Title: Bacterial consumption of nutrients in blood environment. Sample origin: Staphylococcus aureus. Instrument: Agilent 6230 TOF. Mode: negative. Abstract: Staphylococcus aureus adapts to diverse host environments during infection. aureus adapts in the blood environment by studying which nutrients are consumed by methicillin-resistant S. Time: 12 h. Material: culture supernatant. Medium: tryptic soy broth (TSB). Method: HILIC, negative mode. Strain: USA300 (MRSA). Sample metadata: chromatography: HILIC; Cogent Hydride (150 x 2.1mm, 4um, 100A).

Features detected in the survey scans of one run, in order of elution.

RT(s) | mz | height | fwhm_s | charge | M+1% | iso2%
235 | 275.088 | 9.4e3 | 10 | - | - | -
235 | 401.158 | 9.4e3 | 13 | - | - | -
235 | 326.112 | 7.7e3 | 13 | - | - | -
235 | 592.259 | 7.4e3 | 23 | - | - | -
235 | 340.111 | 6.8e3 | 9 | - | - | -
235 | 649.200 | 6.7e3 | 22 | - | - | -
236 | 293.106 | 3.9e4 | 8 | - | - | -
236 | 445.189 | 1.5e4 | 20 | - | - | -
236 | 422.128 | 1.3e4 | 29 | - | - | -
236 | 405.122 | 9.4e3 | 23 | - | - | -
236 | 711.250 | 8.6e3 | 22 | - | - | -
236 | 442.192 | 8.4e3 | 5 | - | - | -
236 | 497.229 | 8.4e3 | 16 | - | - | -
236 | 427.202 | 8.1e3 | 10 | - | - | -
236 | 371.143 | 7.4e3 | 19 | - | - | -
236 | 491.243 | 7.1e3 | 9 | - | - | -
236 | 483.187 | 7.0e3 | 8 | - | - | -
236 | 347.125 | 6.8e3 | 7 | - | - | -
236 | 522.318 | 5.9e3 | 50 | - | - | -
236 | 703.166 | 5.4e3 | 15 | - | - | -
236 | 332.115 | 5.3e3 | 9 | - | - | -
236 | 274.132 | 5.2e3 | 16 | - | - | -
236 | 333.125 | 5.2e3 | 8 | - | - | -
236 | 446.184 | 5.2e3 | 11 | - | - | -
237 | 322.131 | 1.7e4 | 6 | - | - | -
237 | 236.090 | 9.1e3 | 29 | - | - | -
237 | 363.138 | 5.8e3 | 10 | - | - | -
237 | 566.164 | 5.4e3 | 8 | - | - | -
238 | 307.102 | 1.9e4 | 10 | - | - | -
239 | 165.021 | 2.1e4 | 94 | - | - | -
239 | 511.268 | 1.2e4 | 6 | - | - | -
239 | 247.093 | 9.6e3 | 17 | - | - | -
239 | 724.375 | 8.8e3 | 28 | - | - | -
239 | 288.064 | 8.3e3 | 8 | - | - | -
239 | 514.237 | 7.4e3 | 33 | - | - | -
239 | 566.283 | 5.6e3 | 5 | - | - | -
239 | 466.253 | 5.4e3 | 9 | - | - | -
239 | 222.914 | 5.3e3 | 5 | - | - | -
240 | 495.300 | 2.9e4 | 83 | - | - | -
240 | 309.113 | 1.9e4 | 15 | - | - | -
240 | 368.160 | 1.2e4 | 8 | - | - | -
240 | 441.191 | 8.0e3 | 8 | - | - | -
240 | 502.238 | 6.5e3 | 16 | - | - | -
240 | 651.208 | 6.1e3 | 29 | - | - | -
241 | 225.061 | 4.7e4 | 14 | - | - | -
241 | 315.130 | 1.4e4 | 15 | - | - | -
241 | 451.222 | 1.3e4 | 6 | - | - | -
241 | 457.246 | 1.2e4 | 7 | - | - | -
241 | 443.219 | 8.2e3 | 11 | - | - | -
241 | 157.010 | 7.5e3 | 97 | - | - | -
241 | 397.030 | 5.8e3 | 7 | - | - | -
241 | 466.248 | 5.4e3 | 10 | - | - | -
241 | 597.155 | 5.4e3 | 5 | - | - | -
242 | 499.186 | 3.6e4 | 11 | 1 | 32 | -
242 | 102.956 | 2.0e4 | 86 | - | - | -
242 | 218.036 | 2.0e4 | 28 | - | - | -
242 | 323.112 | 1.1e4 | 17 | - | - | -
242 | 468.209 | 1.1e4 | 21 | - | - | -
242 | 423.182 | 1.0e4 | 17 | - | - | -
242 | 498.316 | 6.9e3 | 32 | - | - | -
242 | 310.098 | 6.2e3 | 11 | - | - | -
243 | 496.304 | 1.2e4 | 10 | - | - | -
243 | 512.251 | 6.2e3 | 10 | - | - | -
244 | 287.115 | 2.1e4 | 6 | 1 | 29 | -
244 | 331.155 | 1.7e4 | 23 | - | - | -
244 | 521.187 | 1.0e4 | 6 | - | - | -
244 | 536.273 | 8.3e3 | 14 | - | - | -
244 | 493.242 | 7.9e3 | 14 | - | - | -
244 | 226.066 | 7.5e3 | 11 | - | - | -
244 | 478.214 | 6.5e3 | 21 | - | - | -
244 | 504.249 | 6.4e3 | 18 | - | - | -
245 | 415.210 | 2.1e4 | 10 | - | - | -
245 | 241.092 | 2.0e4 | 5 | - | - | -
245 | 773.245 | 1.2e4 | 22 | 1 | 44 | -
245 | 344.053 | 1.1e4 | 12 | - | - | -
245 | 361.158 | 8.1e3 | 13 | - | - | -
245 | 232.943 | 6.7e3 | 40 | - | - | -
245 | 212.051 | 5.8e3 | 5 | - | - | -
245 | 564.311 | 5.6e3 | 7 | - | - | -
246 | 292.148 | 2.9e4 | 60 | - | - | -
246 | 305.082 | 2.6e4 | 15 | - | - | -
246 | 401.164 | 1.0e4 | 9 | - | - | -
246 | 446.180 | 5.3e3 | 10 | - | - | -
247 | 355.090 | 3.7e4 | 12 | - | - | -
247 | 384.160 | 1.9e4 | 50 | 1 | 34 | -
247 | 450.142 | 1.8e4 | 47 | - | - | -
247 | 65.999 | 9.3e3 | 65 | - | - | -
247 | 316.119 | 7.3e3 | 13 | - | - | -
247 | 795.224 | 6.4e3 | 15 | - | - | -
247 | 783.394 | 6.0e3 | 14 | - | - | -
247 | 608.291 | 5.9e3 | 26 | - | - | -
247 | 240.087 | 5.8e3 | 17 | - | - | -
247 | 362.941 | 5.3e3 | 15 | - | - | -
248 | 301.161 | 1.6e4 | 5 | - | - | -
248 | 239.058 | 1.4e4 | 42 | - | - | -
248 | 303.149 | 1.3e4 | 33 | - | - | -
248 | 496.300 | 1.1e4 | 8 | - | - | -
248 | 403.175 | 1.1e4 | 12 | - | - | -
248 | 574.497 | 7.7e3 | 61 | - | - | -
248 | 440.176 | 6.4e3 | 7 | - | - | -
248 | 375.195 | 5.4e3 | 9 | - | - | -
249 | 329.144 | 3.3e4 | 9 | - | - | -
249 | 475.153 | 2.7e4 | 19 | 1 | 31 | -
249 | 511.130 | 1.4e4 | 20 | - | - | -
249 | 534.294 | 1.0e4 | 14 | - | - | -
249 | 427.209 | 1.0e4 | 11 | - | - | -
249 | 199.997 | 7.8e3 | 9 | - | - | -
249 | 147.028 | 5.7e3 | 18 | - | - | -
249 | 494.219 | 5.5e3 | 8 | - | - | -
250 | 599.526 | 2.1e4 | 66 | 1 | 40 | -
250 | 268.127 | 1.8e4 | 40 | - | - | -
250 | 602.289 | 1.4e4 | 25 | - | - | -
250 | 547.230 | 9.7e3 | 31 | - | - | -
250 | 300.041 | 9.5e3 | 19 | - | - | -
250 | 290.124 | 7.3e3 | 19 | - | - | -
250 | 211.031 | 7.1e3 | 18 | - | - | -
250 | 435.045 | 6.5e3 | 33 | - | - | -
250 | 173.052 | 5.6e3 | 12 | - | - | -
250 | 558.284 | 5.4e3 | 12 | - | - | -
250 | 306.918 | 5.3e3 | 7 | - | - | -
251 | 488.235 | 3.8e4 | 26 | - | - | -
251 | 353.147 | 3.6e4 | 36 | - | - | -
251 | 471.274 | 2.9e4 | 50 | - | - | -
251 | 388.200 | 2.7e4 | 38 | - | - | -
251 | 509.247 | 2.0e4 | 53 | - | - | -
251 | 197.998 | 2.0e4 | 13 | - | - | -
251 | 572.499 | 1.9e4 | 73 | - | - | -
251 | 360.176 | 1.6e4 | 22 | - | - | -
251 | 417.123 | 1.6e4 | 11 | - | - | -
251 | 421.194 | 1.5e4 | 9 | - | - | -
251 | 406.195 | 1.5e4 | 58 | - | - | -
251 | 402.216 | 1.5e4 | 24 | - | - | -
251 | 263.098 | 1.2e4 | 8 | - | - | -
251 | 175.981 | 1.2e4 | 125 | - | - | -
251 | 316.126 | 1.0e4 | 4 | - | - | -
251 | 162.022 | 9.6e3 | 11 | - | - | -
251 | 530.240 | 9.1e3 | 18 | - | - | -
251 | 487.222 | 8.7e3 | 26 | - | - | -
251 | 103.002 | 8.0e3 | 63 | - | - | -
251 | 514.248 | 6.8e3 | 10 | - | - | -
252 | 272.074 | 8.6e3 | 35 | - | - | -
252 | 347.140 | 8.5e3 | 13 | - | - | -
252 | 104.953 | 7.5e3 | 83 | - | - | -
252 | 548.292 | 7.4e3 | 7 | - | - | -
252 | 437.045 | 6.6e3 | 26 | - | - | -
252 | 559.239 | 6.1e3 | 12 | - | - | -
252 | 588.313 | 6.0e3 | 19 | - | - | -
252 | 445.074 | 6.0e3 | 15 | - | - | -
252 | 832.461 | 5.5e3 | 6 | - | - | -
253 | 391.205 | 1.7e4 | 9 | - | - | -
253 | 543.689 | 5.2e3 | 7 | - | - | -
253 | 1088.382 | 5.2e3 | 6 | - | - | -
254 | 571.496 | 4.4e4 | 74 | - | - | -
254 | 388.197 | 2.5e4 | 10 | - | - | -
254 | 387.119 | 2.2e4 | 31 | - | - | -
254 | 390.145 | 2.1e4 | 24 | - | - | -
254 | 166.017 | 1.8e4 | 12 | - | - | -
254 | 416.163 | 1.7e4 | 21 | - | - | -
254 | 351.098 | 1.7e4 | 12 | - | - | -
254 | 139.014 | 1.5e4 | 17 | - | - | -
254 | 374.195 | 1.5e4 | 20 | - | - | -
254 | 409.184 | 1.3e4 | 17 | - | - | -
254 | 460.169 | 8.5e3 | 15 | - | - | -
254 | 333.147 | 8.3e3 | 10 | - | - | -
254 | 588.324 | 7.6e3 | 8 | - | - | -
254 | 542.283 | 7.5e3 | 14 | - | - | -
254 | 737.448 | 7.5e3 | 37 | - | - | -
254 | 459.317 | 5.7e3 | 33 | - | - | -
255 | 449.249 | 4.4e4 | 45 | 1 | 32 | -
255 | 485.256 | 4.3e4 | 21 | - | - | -
255 | 455.102 | 3.0e4 | 48 | - | - | -
255 | 263.996 | 2.5e4 | 31 | - | - | -
255 | 92.927 | 1.9e4 | 65 | - | - | -
255 | 486.248 | 1.5e4 | 14 | - | - | -
255 | 735.451 | 1.4e4 | 55 | - | - | -
255 | 192.939 | 1.2e4 | 57 | - | - | -
255 | 547.227 | 1.1e4 | 23 | - | - | -
255 | 863.435 | 1.1e4 | 32 | 1 | 60 | -
255 | 311.164 | 1.0e4 | 125 | - | - | -
255 | 538.221 | 1.0e4 | 32 | - | - | -
255 | 472.278 | 9.9e3 | 24 | - | - | -
255 | 290.122 | 9.0e3 | 13 | - | - | -
255 | 746.408 | 8.9e3 | 29 | 1 | 56 | -
255 | 968.007 | 7.1e3 | 54 | - | - | -
255 | 434.158 | 6.6e3 | 14 | - | - | -
255 | 242.097 | 6.6e3 | 7 | - | - | -
255 | 608.299 | 5.7e3 | 17 | - | - | -
255 | 627.556 | 5.6e3 | 53 | - | - | -
255 | 172.941 | 5.4e3 | 11 | - | - | -
255 | 545.219 | 5.2e3 | 11 | - | - | -
256 | 408.186 | 4.5e4 | 53 | - | - | -
256 | 365.190 | 2.5e4 | 5 | - | - | -
256 | 261.084 | 1.9e4 | 20 | - | - | -
256 | 94.924 | 1.4e4 | 62 | - | - | -
256 | 430.230 | 1.3e4 | 54 | - | - | -
256 | 300.170 | 1.3e4 | 12 | - | - | -
256 | 539.354 | 1.2e4 | 40 | - | - | -
256 | 220.070 | 1.2e4 | 54 | - | - | -
256 | 369.156 | 1.2e4 | 10 | - | - | -
256 | 594.289 | 1.0e4 | 23 | 1 | 55 | -
256 | 182.036 | 8.7e3 | 20 | - | - | -
256 | 601.527 | 7.7e3 | 61 | - | - | -
256 | 592.289 | 7.2e3 | 14 | - | - | -
256 | 375.088 | 7.2e3 | 16 | - | - | -
256 | 264.997 | 6.8e3 | 25 | - | - | -
256 | 286.947 | 6.5e3 | 12 | - | - | -
257 | 130.956 | 4.5e4 | 65 | - | - | -
257 | 396.170 | 4.1e4 | 67 | - | - | -
257 | 451.228 | 1.9e4 | 18 | - | - | -
257 | 422.192 | 1.6e4 | 9 | - | - | -
257 | 146.964 | 1.6e4 | 21 | - | - | -
257 | 405.197 | 1.3e4 | 15 | - | - | -
257 | 318.118 | 1.2e4 | 13 | - | - | -
257 | 491.250 | 1.0e4 | 17 | - | - | -
257 | 321.112 | 9.3e3 | 13 | - | - | -
257 | 252.112 | 9.1e3 | 10 | - | - | -
257 | 423.196 | 8.7e3 | 7 | - | - | -
257 | 431.181 | 8.4e3 | 28 | - | - | -
257 | 510.244 | 8.2e3 | 36 | - | - | -
257 | 543.247 | 7.3e3 | 25 | - | - | -
257 | 121.943 | 7.1e3 | 12 | - | - | -
257 | 566.273 | 7.0e3 | 19 | - | - | -
257 | 503.259 | 6.7e3 | 28 | - | - | -
257 | 585.242 | 6.6e3 | 7 | - | - | -
257 | 492.236 | 6.3e3 | 6 | - | - | -
257 | 591.289 | 6.2e3 | 9 | - | - | -
257 | 244.037 | 5.6e3 | 6 | - | - | -
257 | 654.309 | 5.6e3 | 14 | - | - | -
257 | 584.269 | 5.5e3 | 8 | - | - | -
257 | 517.231 | 5.2e3 | 17 | - | - | -
258 | 200.047 | 3.6e4 | 23 | 1 | 16 | -
258 | 381.188 | 2.3e4 | 21 | - | - | -
258 | 243.131 | 2.1e4 | 27 | - | - | -
258 | 466.140 | 1.9e4 | 10 | - | - | -
258 | 573.495 | 1.7e4 | 76 | - | - | -
258 | 170.943 | 1.4e4 | 59 | - | - | -
258 | 320.137 | 1.4e4 | 39 | - | - | -
258 | 443.230 | 1.3e4 | 15 | - | - | -
258 | 711.331 | 1.3e4 | 26 | - | - | -
258 | 318.110 | 1.2e4 | 51 | - | - | -
258 | 308.099 | 1.1e4 | 57 | - | - | -
258 | 166.061 | 1.0e4 | 39 | - | - | -
258 | 269.125 | 9.9e3 | 11 | - | - | -
258 | 586.286 | 9.7e3 | 44 | - | - | -
258 | 530.232 | 9.5e3 | 11 | - | - | -
258 | 468.137 | 8.9e3 | 11 | - | - | -
258 | 460.174 | 8.6e3 | 7 | - | - | -
258 | 128.034 | 8.1e3 | 106 | - | - | -
258 | 177.064 | 7.0e3 | 44 | - | - | -
258 | 235.097 | 7.0e3 | 20 | - | - | -
258 | 268.901 | 6.0e3 | 23 | - | - | -
258 | 611.292 | 5.6e3 | 21 | - | - | -
259 | 437.230 | 3.1e4 | 55 | - | - | -
259 | 538.358 | 3.0e4 | 40 | - | - | -
259 | 507.246 | 2.2e4 | 53 | - | - | -
259 | 511.235 | 2.0e4 | 34 | - | - | -
259 | 315.134 | 1.9e4 | 19 | - | - | -
259 | 287.140 | 1.9e4 | 5 | - | - | -
259 | 331.167 | 1.7e4 | 28 | - | - | -
259 | 439.266 | 1.6e4 | 7 | - | - | -
259 | 359.103 | 1.5e4 | 10 | - | - | -
259 | 511.290 | 1.5e4 | 34 | - | - | -
259 | 649.512 | 1.4e4 | 53 | 1 | 47 | -
259 | 573.316 | 1.2e4 | 45 | - | - | -
259 | 575.326 | 1.1e4 | 25 | - | - | -
259 | 534.294 | 1.0e4 | 14 | - | - | -
259 | 300.039 | 9.8e3 | 15 | - | - | -
259 | 210.074 | 9.7e3 | 27 | - | - | -
259 | 197.962 | 8.6e3 | 26 | - | - | -
259 | 736.455 | 8.3e3 | 39 | - | - | -
259 | 564.310 | 7.2e3 | 14 | - | - | -
259 | 313.096 | 6.6e3 | 30 | - | - | -
259 | 677.543 | 5.9e3 | 24 | - | - | -
259 | 652.330 | 5.7e3 | 10 | - | - | -
259 | 181.020 | 5.6e3 | 17 | - | - | -
260 | 370.150 | 4.4e4 | 45 | - | - | -
260 | 475.264 | 4.0e4 | 37 | - | - | -
260 | 382.185 | 4.0e4 | 57 | - | - | -
260 | 208.934 | 3.4e4 | 29 | - | - | -
260 | 178.026 | 3.2e4 | 10 | - | - | -
260 | 192.030 | 3.0e4 | 14 | - | - | -
260 | 330.175 | 3.0e4 | 9 | - | - | -
260 | 116.927 | 2.9e4 | 77 | - | - | -
260 | 142.049 | 2.3e4 | 11 | - | - | -
260 | 206.056 | 2.2e4 | 29 | - | - | -
260 | 490.271 | 2.1e4 | 35 | - | - | -
260 | 302.083 | 2.1e4 | 16 | - | - | -
260 | 119.946 | 1.8e4 | 21 | - | - | -
260 | 351.093 | 1.6e4 | 12 | - | - | -
260 | 263.103 | 1.4e4 | 9 | - | - | -
260 | 271.084 | 1.4e4 | 35 | - | - | -
260 | 397.170 | 1.3e4 | 44 | - | - | -
260 | 497.298 | 1.3e4 | 77 | - | - | -
260 | 217.038 | 1.1e4 | 4 | - | - | -
260 | 483.202 | 1.1e4 | 8 | - | - | -
260 | 282.092 | 1.0e4 | 19 | - | - | -
260 | 438.213 | 9.7e3 | 25 | - | - | -
260 | 515.231 | 9.4e3 | 55 | - | - | -
260 | 194.927 | 9.3e3 | 9 | - | - | -
260 | 316.043 | 8.5e3 | 14 | - | - | -
260 | 304.095 | 7.9e3 | 7 | - | - | -
260 | 361.141 | 7.9e3 | 12 | - | - | -
260 | 548.282 | 7.0e3 | 6 | - | - | -
260 | 226.072 | 6.9e3 | 31 | - | - | -
260 | 533.229 | 6.7e3 | 8 | - | - | -
260 | 232.055 | 6.6e3 | 7 | - | - | -
260 | 606.298 | 6.5e3 | 21 | - | - | -
260 | 306.121 | 6.0e3 | 11 | - | - | -
261 | 230.010 | 3.8e4 | 30 | 1 | 21 | -
261 | 208.970 | 3.7e4 | 44 | - | - | -
261 | 477.254 | 2.0e4 | 36 | - | - | -
261 | 256.045 | 1.6e4 | 9 | - | - | -
261 | 180.063 | 1.5e4 | 31 | - | - | -
261 | 180.024 | 1.3e4 | 10 | - | - | -
261 | 624.304 | 1.3e4 | 33 | - | - | -
261 | 202.045 | 1.2e4 | 24 | - | - | -
261 | 299.086 | 1.0e4 | 48 | - | - | -
261 | 346.155 | 8.8e3 | 20 | - | - | -
261 | 502.249 | 8.0e3 | 36 | - | - | -
261 | 164.011 | 7.2e3 | 96 | - | - | -
261 | 280.102 | 7.0e3 | 22 | - | - | -
261 | 399.255 | 6.6e3 | 8 | - | - | -
261 | 226.069 | 6.3e3 | 24 | - | - | -
261 | 685.371 | 5.9e3 | 10 | - | - | -
261 | 474.188 | 5.6e3 | 8 | - | - | -
262 | 574.329 | 2.9e4 | 45 | - | - | -
262 | 428.186 | 2.2e4 | 48 | - | - | -
262 | 306.024 | 1.6e4 | 13 | - | - | -
262 | 476.261 | 1.3e4 | 10 | - | - | -
262 | 314.205 | 1.1e4 | 11 | - | - | -
262 | 491.244 | 9.5e3 | 7 | - | - | -
262 | 751.439 | 6.4e3 | 27 | - | - | -
262 | 580.279 | 6.1e3 | 13 | - | - | -
263 | 531.242 | 2.6e4 | 15 | 1 | 35 | -
263 | 319.119 | 2.5e4 | 11 | - | - | -
263 | 255.025 | 2.4e4 | 10 | - | - | -
263 | 436.233 | 2.3e4 | 42 | - | - | -
263 | 219.044 | 2.1e4 | 12 | - | - | -
263 | 317.124 | 1.9e4 | 6 | - | - | -
263 | 164.070 | 1.8e4 | 32 | - | - | -
263 | 372.149 | 1.8e4 | 6 | - | - | -
263 | 316.148 | 1.5e4 | 20 | - | - | -
263 | 427.196 | 1.4e4 | 20 | - | - | -
263 | 383.158 | 1.1e4 | 7 | - | - | -
263 | 576.323 | 9.0e3 | 23 | - | - | -
263 | 597.285 | 8.8e3 | 18 | - | - | -
263 | 556.292 | 8.7e3 | 11 | - | - | -
263 | 588.315 | 7.0e3 | 4 | - | - | -
263 | 335.101 | 6.0e3 | 9 | - | - | -
263 | 566.285 | 5.9e3 | 12 | - | - | -
263 | 591.279 | 5.8e3 | 9 | - | - | -
263 | 504.245 | 5.3e3 | 6 | - | - | -
264 | 215.138 | 2.5e4 | 32 | - | - | -
264 | 417.205 | 2.2e4 | 21 | - | - | -
264 | 415.200 | 1.8e4 | 35 | - | - | -
264 | 257.062 | 1.6e4 | 7 | - | - | -
264 | 239.020 | 1.4e4 | 5 | - | - | -
264 | 371.149 | 1.4e4 | 34 | - | - | -
264 | 434.154 | 7.7e3 | 7 | - | - | -
264 | 625.304 | 7.1e3 | 21 | - | - | -
264 | 247.107 | 7.1e3 | 15 | - | - | -
264 | 621.249 | 6.8e3 | 19 | - | - | -
264 | 482.256 | 6.7e3 | 10 | - | - | -
264 | 171.064 | 6.6e3 | 111 | - | - | -
264 | 492.226 | 6.3e3 | 13 | - | - | -
264 | 305.109 | 6.3e3 | 9 | - | - | -
264 | 750.375 | 5.6e3 | 5 | - | - | -
265 | 329.139 | 2.8e4 | 23 | - | - | -
265 | 481.241 | 2.1e4 | 46 | - | - | -
265 | 291.091 | 1.5e4 | 6 | - | - | -
265 | 248.049 | 1.1e4 | 29 | - | - | -
265 | 578.306 | 8.9e3 | 22 | - | - | -
265 | 460.166 | 7.4e3 | 9 | - | - | -
266 | 287.132 | 2.4e4 | 8 | - | - | -
266 | 443.243 | 2.3e4 | 26 | - | - | -
266 | 403.137 | 2.2e4 | 12 | - | - | -
266 | 357.130 | 2.0e4 | 26 | - | - | -
266 | 513.239 | 1.9e4 | 67 | - | - | -
266 | 478.210 | 1.9e4 | 12 | - | - | -
266 | 365.176 | 1.8e4 | 5 | - | - | -
266 | 472.202 | 1.5e4 | 30 | - | - | -
266 | 555.238 | 1.4e4 | 41 | - | - | -
266 | 585.270 | 1.2e4 | 21 | - | - | -
266 | 298.105 | 1.1e4 | 48 | - | - | -
266 | 536.201 | 1.1e4 | 8 | - | - | -
266 | 556.299 | 9.2e3 | 22 | - | - | -
266 | 730.337 | 6.9e3 | 8 | - | - | -
266 | 530.264 | 6.2e3 | 13 | - | - | -
266 | 511.060 | 6.0e3 | 8 | - | - | -
266 | 733.374 | 5.7e3 | 15 | - | - | -
267 | 596.286 | 1.8e4 | 58 | - | - | -
267 | 521.175 | 1.4e4 | 11 | - | - | -
267 | 557.266 | 7.5e3 | 40 | - | - | -
267 | 739.196 | 6.5e3 | 12 | - | - | -
267 | 572.306 | 6.0e3 | 19 | - | - | -
268 | 455.242 | 4.6e4 | 23 | - | - | -
268 | 449.059 | 2.3e4 | 15 | - | - | -
268 | 451.060 | 1.6e4 | 15 | - | - | -
268 | 500.192 | 1.6e4 | 22 | - | - | -
268 | 490.266 | 1.6e4 | 5 | - | - | -
